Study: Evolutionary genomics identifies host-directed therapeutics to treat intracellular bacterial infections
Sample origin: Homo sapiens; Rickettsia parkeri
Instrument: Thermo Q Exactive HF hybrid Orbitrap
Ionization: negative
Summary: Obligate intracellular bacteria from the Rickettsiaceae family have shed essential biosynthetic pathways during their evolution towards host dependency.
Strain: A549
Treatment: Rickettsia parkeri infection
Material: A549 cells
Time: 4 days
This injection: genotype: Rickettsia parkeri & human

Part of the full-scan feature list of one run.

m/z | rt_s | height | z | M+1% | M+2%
243.944 | 526 | 1.4e5 | - | - | -
145.550 | 526 | 1.4e5 | - | - | -
107.087 | 526 | 1.3e5 | - | - | -
590.194 | 526 | 1.2e5 | - | - | -
448.014 | 526 | 1.1e5 | - | - | -
299.137 | 526 | 1.1e5 | - | - | -
216.099 | 526 | 9.9e4 | - | - | -
269.023 | 526 | 9.5e4 | - | - | -
99.926 | 526 | 9.5e4 | - | - | -
379.136 | 526 | 9.1e4 | - | - | -
315.081 | 526 | 1.2e6 | 1 | 9 | -
347.018 | 526 | 1.2e6 | 1 | 13 | 11
187.942 | 526 | 1.1e6 | - | - | -
245.971 | 526 | 8.1e5 | - | - | -
350.037 | 526 | 8.0e5 | 1 | 14 | 11
318.100 | 526 | 7.7e5 | 1 | 9 | -
293.099 | 526 | 6.8e5 | - | - | -
286.974 | 526 | 5.6e5 | 1 | 18 | -
214.033 | 526 | 5.1e5 | - | - | -
147.043 | 526 | 4.3e5 | - | - | -
129.039 | 526 | 2.8e5 | - | - | -
266.005 | 526 | 2.6e5 | 1 | 22 | -
334.054 | 526 | 1.8e5 | - | - | -
217.052 | 526 | 1.7e5 | - | - | -
369.963 | 526 | 1.6e5 | - | - | -
188.942 | 526 | 1.5e5 | - | - | -
156.067 | 526 | 1.4e5 | - | - | -
449.106 | 526 | 1.3e5 | - | - | -
147.030 | 526 | 1.3e5 | - | - | -
129.019 | 526 | 1.2e5 | - | - | -
337.063 | 526 | 1.2e5 | - | - | -
519.072 | 526 | 1.2e5 | - | - | -
516.053 | 526 | 9.1e4 | - | - | -
229.937 | 527 | 4.1e5 | - | - | -
121.029 | 527 | 1.5e5 | - | - | -
444.995 | 527 | 1.3e5 | - | - | -
131.082 | 527 | 4.6e5 | - | - | -
259.057 | 527 | 1.3e5 | - | - | -
282.984 | 527 | 1.2e5 | - | - | -
78.959 | 527 | 6.1e5 | - | - | -
